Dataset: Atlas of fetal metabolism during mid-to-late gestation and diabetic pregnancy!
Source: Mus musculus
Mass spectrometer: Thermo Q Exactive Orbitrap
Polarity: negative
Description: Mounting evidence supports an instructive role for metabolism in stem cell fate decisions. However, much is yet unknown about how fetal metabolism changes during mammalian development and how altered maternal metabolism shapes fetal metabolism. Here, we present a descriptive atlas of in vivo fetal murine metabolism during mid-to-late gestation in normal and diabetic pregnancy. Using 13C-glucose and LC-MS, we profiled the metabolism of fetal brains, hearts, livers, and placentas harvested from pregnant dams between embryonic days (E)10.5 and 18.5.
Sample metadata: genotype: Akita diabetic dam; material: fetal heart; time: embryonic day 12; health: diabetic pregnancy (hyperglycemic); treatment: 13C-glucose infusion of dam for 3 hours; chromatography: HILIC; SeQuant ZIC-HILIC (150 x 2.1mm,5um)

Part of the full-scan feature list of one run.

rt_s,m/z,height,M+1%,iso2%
794,237.091,1.8e4,-,-
794,221.935,1.1e4,-,-
794,207.011,1.1e4,-,-
794,88.003,1.1e4,-,-
794,216.964,1.1e4,-,-
797,94.992,1.5e5,-,-
797,449.104,1.8e4,-,-
797,209.009,1.5e4,-,-
801,182.898,5.8e4,-,-
808,183.031,3.5e4,-,-
808,297.917,2.9e4,-,-
808,219.939,2.5e4,-,-
808,358.880,2.0e4,-,-
808,299.913,1.7e4,-,-
808,360.888,1.7e4,-,-
815,78.958,3.9e4,-,-
815,184.952,2.5e4,-,-
815,184.893,1.9e4,-,-
815,398.872,1.3e4,-,-
815,242.913,1.1e4,-,-
819,182.938,8.3e4,-,-
819,99.970,1.1e4,-,-
822,90.970,2.8e5,-,-
822,182.956,8.9e4,-,-
822,74.992,6.7e4,-,-
822,225.003,5.0e4,-,-
822,132.983,1.9e4,-,-
822,152.970,1.4e4,-,-
822,94.982,1.1e4,-,-
826,182.988,8.8e4,-,-
826,182.955,8.3e4,-,-
826,184.952,2.7e4,-,-
829,182.936,1.0e5,-,-
829,241.994,2.1e4,-,-
837,322.848,2.2e4,-,-
837,378.843,2.1e4,-,-
837,358.850,2.0e4,-,-
837,276.847,1.8e4,-,-
837,316.831,1.7e4,-,-
837,471.961,1.6e4,-,-
